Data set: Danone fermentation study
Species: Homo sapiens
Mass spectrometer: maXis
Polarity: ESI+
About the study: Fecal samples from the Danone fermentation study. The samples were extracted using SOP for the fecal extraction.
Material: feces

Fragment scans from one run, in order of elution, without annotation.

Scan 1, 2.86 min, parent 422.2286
strong (>30%): 167.0701
medium (5-30%): 261.1612 120.0810 193.0876 355.1519 233.1655 387.1803 163.0745 405.1913 168.0728 187.0788
weak (<5%): 262.1620 181.0862 237.1094 86.0948 161.0615 388.1898 173.0961 193.0621 194.0906 406.1924 221.1163

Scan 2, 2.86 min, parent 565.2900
strong (>30%): 442.2219 442.7242 337.1085 431.2359
medium (5-30%): 219.1450 267.1606 443.2264 126.0538 247.1428 120.0824 431.7382 565.2947 563.2580 279.1360 307.1551 526.2667 181.0487 223.1271 554.7988 305.1452 121.0312 195.1133

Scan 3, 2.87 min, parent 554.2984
strong (>30%): 431.2290 431.7318 279.1333 219.1473 247.1441 292.1647
medium (5-30%): 195.1107 389.2190 120.0810 432.2316 340.6946 376.1879 181.1147 267.1567 181.0482 126.0559 280.1376 341.1924 473.2441 486.2758 244.1419 366.7116

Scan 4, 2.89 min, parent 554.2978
strong (>30%): 431.2298 431.7317 279.1346
medium (5-30%): 292.1660 219.1496 195.1123 432.2336 247.1425 389.2163 376.1862 120.0813 181.1143 486.2692 340.6921 473.2377 181.0477 307.1511 458.2776 554.2982 280.1351 293.1738
weak (<5%): 267.1552

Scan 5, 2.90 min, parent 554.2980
strong (>30%): 431.2302 431.7334
medium (5-30%): 195.1128 219.1487 292.1653 279.1327 120.0809 247.1448 432.2354 389.2177 376.1865 340.6932 341.1966 181.1143 486.2765 181.0470 473.2357 554.2972 280.1372 390.2202 415.2372 126.0557

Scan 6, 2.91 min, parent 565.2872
strong (>30%): 442.2202 442.7180 267.1571 219.1483 337.1039
medium (5-30%): 431.2277 120.0799 526.2599 321.1317 431.7260 443.2227 279.1339 247.1529 179.0015 167.0688 195.1119 389.2251 565.2900 338.1053 344.1984 441.2466 429.2078

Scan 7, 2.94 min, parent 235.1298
strong (>30%): 235.1313
medium (5-30%): 123.0405 215.0835 217.0876 190.0610 163.0688 224.0576 123.1171 99.9877 178.0939 99.0425 209.0583 115.0338 138.9852 185.9242 220.0988 173.0612 177.0857 197.0108 217.1227 217.1474 227.0565

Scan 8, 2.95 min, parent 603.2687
strong (>30%): 415.1638 263.0796
medium (5-30%): 245.0685 416.1667 227.0601 116.0702 181.0495 433.1772
weak (<5%): 417.1736 434.1781 246.0714 264.0813 281.0924 472.2596 212.1049 209.0434 226.1210 297.1872 419.1579 228.0595 365.1342 444.2584

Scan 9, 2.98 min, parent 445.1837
strong (>30%): 445.1830
medium (5-30%): 283.1318 265.1409 120.0840 165.0896 261.1098 184.1695 443.2193 259.0395 127.0388 181.0504 230.0582 301.0995 267.1551 354.2840 207.0968 288.1075 83.0511 149.0959 273.0319 86.0947 186.0559

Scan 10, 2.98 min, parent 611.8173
strong (>30%): 611.8160 472.2577 267.1551
medium (5-30%): 325.1897 337.1001 195.1127 437.2255 554.2838 299.1510 393.6962 265.1472 265.1122 338.1115 298.1946 223.1058 472.1881 481.7428 127.0871 297.1191 155.0739 365.1330 554.7870

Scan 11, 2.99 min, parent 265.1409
strong (>30%): 265.1388
weak (<5%): 249.1127 249.1482 207.1362 209.1134 235.0947 205.0802 229.1240 216.8929 173.8498 131.0602 190.0576 173.0942 206.9948 147.1617 203.0681 209.0816 145.0626 263.1343 121.1027 152.9991 161.0828

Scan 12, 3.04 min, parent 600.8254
strong (>30%): 116.0700 472.2564 543.2901
medium (5-30%): 600.8292 569.3076 325.1885 297.1914 543.7972 444.2574 438.2338 212.1035 473.2621 283.1508 430.7395 535.2914 382.2118 536.2974 226.1189 337.1014 333.6859 285.1595 479.7610

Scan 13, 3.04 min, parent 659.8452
strong (>30%): 458.2363 376.1883 279.1374 652.3406 167.1212 472.2566 659.8445 521.2882 570.2973 181.0466
medium (5-30%): 359.1708 319.1160 520.7920 155.0874 326.6721 278.1523 365.1309 473.2344 307.1323 195.1069 430.2391 327.1682

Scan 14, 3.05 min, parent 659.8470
strong (>30%): 458.2372 181.0508 659.8506 376.1871 326.6789 279.1347 472.2490
medium (5-30%): 459.2440 570.2941 195.1118 280.1357 473.2358 212.1055 327.1768 177.0552 652.3539 331.1801 377.1900 649.3515 430.2575 555.2815 525.2915

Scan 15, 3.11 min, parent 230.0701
strong (>30%): 230.0700 105.0334 215.0223
medium (5-30%): 197.0121 150.0638 149.0592 179.0015 106.0373 163.0265 181.0377 160.9911 225.0643 207.0540
weak (<5%): 216.0281 145.0179 77.0370 212.0998 95.0483 151.0657 198.0145 209.0643 117.0001

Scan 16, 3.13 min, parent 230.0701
strong (>30%): 230.0700 105.0336 215.0226
medium (5-30%): 197.0118 149.0595 179.0028 150.0627 163.0273 225.0646 160.9917 181.0374 207.0516
weak (<5%): 106.0367 145.0188 212.0963 216.0249 77.0375 180.0067 117.0002 119.0001 107.0390 95.0489

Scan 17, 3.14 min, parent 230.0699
strong (>30%): 230.0695 105.0333
medium (5-30%): 215.0218 197.0123 150.0624 149.0592 179.0014 106.0376 225.0635 207.0553 181.0363 163.0277 160.9891
weak (<5%): 95.0488 212.1028 216.0223 100.9870 77.0381 198.0149 151.0649 145.0163 118.9997

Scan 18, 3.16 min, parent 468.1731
strong (>30%): 363.1283
medium (5-30%): 364.1316 261.1160 149.0602 258.0841 465.2491 230.0659 363.0715 273.0852
weak (<5%): 105.0330 223.0748 233.0759 285.0643 372.1243 282.1015 353.1060 193.1057 197.0652 82.0720 265.1273 371.1138 207.1034

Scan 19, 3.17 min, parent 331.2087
strong (>30%): 331.2100 149.0591
medium (5-30%): 230.0694 215.0218 150.0630 329.1966
weak (<5%): 105.0331 179.0011 204.0774 116.0769 263.7688 178.0566 92.8739 202.1245 260.1757 128.1071 240.0969 210.1285 151.0696 219.0575 162.0802 182.0533

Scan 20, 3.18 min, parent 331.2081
strong (>30%): 149.0591 331.2103
medium (5-30%): 329.1931 230.0676 105.0365 282.0804
weak (<5%): 215.0250 167.0709 305.1300 179.0549 267.0547 125.0560 150.0590 132.9811 117.0625 139.0387 232.0797 197.0060 106.0389 225.1079 255.1814 193.1025

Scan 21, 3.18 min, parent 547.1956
strong (>30%): 337.1042
medium (5-30%): 338.1078 233.0781
weak (<5%): 339.1137 181.0475 339.1754 337.0187 234.0804 343.1052 442.1181

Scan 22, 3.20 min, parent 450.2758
strong (>30%): 89.0595 133.0854 177.1110 155.0986
medium (5-30%): 102.0672 221.1389 199.1269 233.0751 243.1562 124.0795 87.0410 210.1213 265.1626 447.7414 134.8360 391.2088 90.0633 188.1362 175.1094 149.0645 247.1643 168.1110

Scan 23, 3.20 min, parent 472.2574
strong (>30%): 472.2565
medium (5-30%): 469.2461 89.0586 265.1395 263.1236 461.2597 261.1142 177.1116 469.7617 133.0845 188.1036 166.0900 233.0746 470.2525
weak (<5%): 210.1162 232.1279 277.0979 245.1368 144.0756 210.2166 219.0543 267.0613

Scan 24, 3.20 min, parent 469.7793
strong (>30%): 467.2629 89.0595 461.2610 177.1121 467.2184 133.0869 233.0745 221.1368 261.1042 166.0930 232.1269
medium (5-30%): 144.0780 461.7779 259.0910 363.1221 254.1414 163.1125 298.6719 197.0158 305.1547 451.2563 285.0613

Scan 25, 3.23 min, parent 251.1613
strong (>30%): 251.1615
medium (5-30%): 139.0088 111.0763 249.1237 166.0231 97.1013 212.0798 119.0478 181.0384 133.1026 120.0863 215.0228 243.1028 247.0018 109.1006 118.0914
weak (<5%): 233.2041 207.1921 234.1198

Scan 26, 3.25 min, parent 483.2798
strong (>30%): 89.0588 177.1127 133.0848 166.0897 144.0785
medium (5-30%): 188.1018 221.1379 481.2568 483.2786 232.1340 307.1531 134.0896 102.0680 149.0587 243.1522 276.1656 239.1495 397.2454 175.0932 199.1224 472.2665 247.0673

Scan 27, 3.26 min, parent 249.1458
strong (>30%): 249.1455
medium (5-30%): 233.1658 215.0173 158.0455 213.1081 107.0463 229.1082 193.1131
weak (<5%): 216.0467 237.1274 195.0394 197.1721 163.0853 161.0575 191.0600 144.1089 209.0908 99.0756 165.1249 204.1065 160.0536 195.1182

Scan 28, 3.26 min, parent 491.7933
strong (>30%): 210.1146 483.2805 89.0579 233.0807 188.1019 177.1120 267.1548 267.0476 133.0850 489.3248
medium (5-30%): 244.1489 263.0858 281.1368 445.1722 87.8879 154.0835 258.1443 263.1247 439.2514 181.1070 459.1093 480.8030

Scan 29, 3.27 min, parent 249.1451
strong (>30%): 249.1456
medium (5-30%): 215.0191
weak (<5%): 197.0184 105.0352 167.0654 201.1008 135.1195 100.0516 228.1205 83.0479 99.0934 208.0930 227.1093 156.0594 189.0735 95.0454 180.0790 209.0644 124.0892 153.0929 172.9406 80.9472

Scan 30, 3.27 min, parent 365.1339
strong (>30%): 365.1357
medium (5-30%): 215.0221 349.1980 197.0129 285.0660
weak (<5%): 251.1212 363.1804 302.0859 167.0688 363.2148 149.0340 233.0807 333.1946 178.9990 246.9841 309.1662 183.0987 253.1434 86.0965 114.0533 122.0879 216.0722

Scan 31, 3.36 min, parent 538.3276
strong (>30%): 133.0856 177.1120 89.0590 155.1000
medium (5-30%): 243.1496 221.1359 124.0824 527.8140 281.1375 199.1219 149.0575 197.0159 535.7881 535.2826 111.0698 265.1659 536.3176 535.3173 535.8277 131.0730 134.0900 255.0408

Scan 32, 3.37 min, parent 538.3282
strong (>30%): 133.0855 89.0587 177.1120 155.0990 243.1519 221.1390
medium (5-30%): 87.0454 265.1671 175.0968 199.1257 80.0550 293.1701 168.1049 337.1069 102.0700 527.3093 535.2974 90.0639 535.3367 331.2108 283.1733 536.3168

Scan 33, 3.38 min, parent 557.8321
strong (>30%): 557.8344 89.0579 549.3172 144.0789 221.1374 133.0880 277.0987 177.1093 549.8288 347.1497 527.7952
medium (5-30%): 122.0633 210.1152 547.8477 540.2798 191.1417 256.1136 243.0000 555.1813 349.1961 360.8250 125.0967

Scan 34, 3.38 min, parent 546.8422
strong (>30%): 337.1039
medium (5-30%): 133.0870 338.1062 89.0607 233.0780 177.1099
weak (<5%): 544.3038 221.1356 515.2709 166.0939 232.1245 243.1472 377.1923 335.1891 151.1100 293.1651 87.0426 486.9806 381.0180 390.1017 418.7917 432.7183

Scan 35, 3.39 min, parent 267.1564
strong (>30%): 267.1533
medium (5-30%): 199.0776 158.9990 244.0966 105.0331 142.0638 251.1185 152.1254 127.1117 209.1065 245.0795 160.9879 123.0792 251.0836 247.0888 265.1493 121.0661 227.0833 242.0063 84.0798 123.1130 215.0132

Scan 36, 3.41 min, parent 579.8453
strong (>30%): 579.8434 568.8560 571.3246 133.0856 571.8337 89.0584 337.1086 177.1115 572.3386 166.0883
medium (5-30%): 188.1023 267.1548 577.8725 264.1337 265.1524 338.1148 232.1290 364.2040 175.0987 563.3502 312.0953 409.1391

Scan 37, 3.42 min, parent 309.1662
strong (>30%): 309.1643
medium (5-30%): 307.1552 245.0411 163.1102 307.1874 277.1329 178.9861 143.1106 167.0721 211.0781 289.1508 135.0376 151.1077 195.9279 255.1743 163.0326 181.0706 223.1314 283.0956 81.0333 95.0842 127.9657

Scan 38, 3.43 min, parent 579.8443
strong (>30%): 177.1132 89.0593 133.0858 337.1037 124.0811 221.1372 267.1519
medium (5-30%): 579.8452 155.0956 577.3000 144.0744 199.1238 570.9092 225.0512 168.1097 365.1432 216.1016 243.1439 342.0936 351.2132 577.3429 569.3566

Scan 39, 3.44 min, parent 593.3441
strong (>30%): 89.0596 133.0847 177.1141 144.0773 210.1165 337.1004 232.1312 87.0454 593.3398
medium (5-30%): 188.1027 590.3292 365.1355 134.0872 221.1412 591.3162 381.2242 124.0809 249.1407 108.0730 117.0896 591.3699 178.1250

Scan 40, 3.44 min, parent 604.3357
strong (>30%): 604.3354
medium (5-30%): 601.8596 89.0602 289.1041 602.3569 337.1041 133.0839 601.3341 594.3569 593.8436 166.0933 291.1099 365.1327
weak (<5%): 149.0969 320.1953 593.3989 188.1012 593.3559 294.1210 602.3057 177.1102 298.1657

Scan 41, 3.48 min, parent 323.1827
strong (>30%): 323.1828
medium (5-30%): 321.1247 123.0415 105.0353
weak (<5%): 247.0824 131.0855 249.1462 254.1735 263.1072 217.0773 109.1022 312.9777 321.1864 116.0736 237.1229 289.1798 189.0385 250.1508 235.1283 253.0922 139.0499 247.1288

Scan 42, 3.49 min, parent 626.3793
strong (>30%): 133.0855 89.0579 177.1122 243.1521 265.1577 199.1267 624.3814 124.0801 221.1378 623.8740
medium (5-30%): 117.0890 267.1566 155.0957 365.1347 615.2399 311.1458 470.9453 623.3488 164.1037 291.1418 131.0313 254.1403

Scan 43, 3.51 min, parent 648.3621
strong (>30%): 337.1053
medium (5-30%): 338.1086 648.3681
weak (<5%): 149.0582 645.8912 637.3617 646.3878 335.1844 133.0823 365.1388 89.0601 349.2003 144.0761 233.0695 548.1024 221.1370 309.1617 336.1435 456.0580 177.1102 342.2054 337.1671

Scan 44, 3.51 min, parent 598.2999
strong (>30%): 595.3407 184.0724 596.3483 598.3009 345.1813
medium (5-30%): 337.1039 267.1534 121.0287 437.2519 454.3834 470.2702 549.2272 265.1418 185.0749 500.7296 295.2011 469.1506 557.1748 102.0686 168.0408 478.1310 596.3040

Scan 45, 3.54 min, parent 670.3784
strong (>30%): 670.3794 667.9025 668.4144
medium (5-30%): 660.3851 667.3500 177.1122 659.3839 249.1139 89.0611 163.0715 353.1616 351.1833 224.1117 228.0835 333.1914 396.1981 407.2596 597.3184 140.0471 353.2006 579.2273 181.0492

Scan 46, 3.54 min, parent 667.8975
strong (>30%): 667.8961 133.0854 666.3421 665.4218 177.1078 666.2047 659.3885 660.3914 89.0602 665.9338 210.1131 338.1121 376.1362 351.2154
medium (5-30%): 324.0815 353.0780 203.1445 343.0966 244.1312 352.2147 635.4332 198.0964

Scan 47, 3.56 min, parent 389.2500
strong (>30%): 389.2487
weak (<5%): 248.1279 307.0941 133.0670 276.0932 282.1053 387.1430 269.1130 233.0369 369.2627 305.0719 181.0540 300.1018 316.2077 282.0831 379.1087 93.0347 198.0594 203.1462 211.1340 250.0882 213.0403

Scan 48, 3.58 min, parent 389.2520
strong (>30%): 389.2501
weak (<5%): 338.1064 155.1114 235.0986 379.1057 282.0811 276.0678 305.1572 371.1075 219.1398 331.1442 369.0266 112.0852 181.0425 225.0850 387.2300 325.9819 337.1075 184.1184 223.1560 248.0890 252.0253

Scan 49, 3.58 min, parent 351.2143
strong (>30%): 351.2128
medium (5-30%): 349.1586 349.1980
weak (<5%): 333.2007 209.0786 247.1210 272.1557 152.0702 224.1128 231.1419 334.1322 183.0667 185.8430 209.1066 227.0938 319.1128 347.1885 223.0270 197.1301 333.1392 208.0616 282.0483

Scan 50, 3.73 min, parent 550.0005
strong (>30%): 337.1049 338.1063
medium (5-30%): 177.1125 233.0776 133.0847 89.0598
weak (<5%): 547.2659 547.3271 265.1662 339.1060 436.1689 251.1660 142.0913 289.0966 301.0685 415.2548 285.1573 379.1736 548.3203 146.0970 340.1092 111.0822

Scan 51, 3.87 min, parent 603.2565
strong (>30%): 365.1331
medium (5-30%): 261.1085 366.1411 365.1948 601.2023
weak (<5%): 313.0999 364.0898 367.1551 387.1690 363.2180 215.0108 384.0966 545.6576 484.2599 362.1765 143.0662 270.2060 385.0840 365.3126 503.3426 367.1109 267.0321

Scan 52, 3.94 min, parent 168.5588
strong (>30%): 105.0327 157.0507
medium (5-30%): 166.0550 106.0375 112.9941 148.9928 86.0616 115.0050 145.0006 84.9628 166.0328 122.0575 152.1814 100.9660
weak (<5%): 116.0089 130.9973 165.9076 117.0010 95.0478

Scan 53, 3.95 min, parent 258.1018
strong (>30%): 258.1015 215.0229
medium (5-30%): 197.0132 197.0847 105.0321 163.0755 164.0766 179.0012 209.0661 206.0870
weak (<5%): 160.9902 157.0536 117.0886 166.0549 240.1318 173.0493 163.0474 106.0364 198.0139 239.1286 249.1031 177.0642

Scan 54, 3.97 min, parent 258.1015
strong (>30%): 258.1016 215.0233 197.0122
medium (5-30%): 105.0327 179.0017 197.0832 163.0744 206.0862 164.0795 160.9903 117.0930 209.0667
weak (<5%): 216.0260 240.1312 145.0677 191.0578 233.0329 255.0532 207.0544 189.0469 177.0674 106.0363

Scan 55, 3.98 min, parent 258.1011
strong (>30%): 258.1013 215.0227 197.0114
medium (5-30%): 197.0841 163.0751 179.0016 164.0771 105.0328 160.9902 206.0888 117.0924 191.0578 240.1296
weak (<5%): 209.0708 118.0913 106.0358 216.0297 154.0774 145.0716 189.0412 166.0568 207.0495

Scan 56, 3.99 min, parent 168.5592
strong (>30%): 105.0327
medium (5-30%): 157.0526 166.0573 112.9921 157.0956 135.0539 84.9617 133.0141 130.9991 148.0041 155.0395 106.0386 123.1125 126.9688 148.0434 108.0827 126.9906 146.9754 151.0990

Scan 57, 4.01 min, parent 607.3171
strong (>30%): 387.2041 607.3163 366.1382 365.1322 369.1989 388.2038
medium (5-30%): 247.0839 351.1854 367.1402 287.1144 261.1072 370.1967 89.0593 211.0636 269.0995 605.3296 133.0851 262.1111 367.2081 221.1394 333.1645 229.0765

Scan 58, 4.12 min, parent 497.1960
strong (>30%): 259.0944 261.1079
medium (5-30%): 497.1972 262.1170 260.0949 117.0700
weak (<5%): 495.2548 495.2952 125.0968 377.1604 167.1103 263.1177 437.1797 476.3137 257.1143 359.1074 167.0835 451.2705 174.0706 133.0847 296.1354 149.0967

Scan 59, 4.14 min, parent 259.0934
strong (>30%): 259.0935
weak (<5%): 258.1008

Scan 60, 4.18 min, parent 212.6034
strong (>30%): 149.0593
medium (5-30%): 105.0337 150.0671 199.1074 106.0368 108.0554 131.9720 170.1299 210.9297 95.0822 163.0856 167.0654 211.0900 156.0845 170.0791 189.0473 139.0771 195.1416
weak (<5%): 177.1702 193.0804 195.1012 147.9816

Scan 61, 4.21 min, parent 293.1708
strong (>30%): 293.1673 123.0413 235.1279
medium (5-30%): 183.0998 221.1505 291.1903 231.7848 93.0724 212.1073 159.0799 221.1145 245.1207 272.0562 221.0066 137.0772 180.9871 189.1100 215.0956 222.1182 156.0148 177.0357 75.0710

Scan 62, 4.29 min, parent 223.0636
strong (>30%): 223.0635
medium (5-30%): 207.0343 219.0429 199.0980 208.0316 209.0145 127.1667 221.0830 125.0925 145.0996 189.1249 107.0852 143.1090 194.9537 135.0784 183.0287 84.9980 167.9524 97.0599 175.0300 205.1239 197.9778

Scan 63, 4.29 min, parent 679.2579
strong (>30%): 365.1364 337.1052
medium (5-30%): 366.1398 338.1120 367.1186 351.2198 365.0753 466.1564
weak (<5%): 213.1374 339.1937 351.1898 365.2312 677.3517 339.1139 468.2018 658.3602 361.1288 392.4054 157.1035 477.2812 184.0759 237.0343
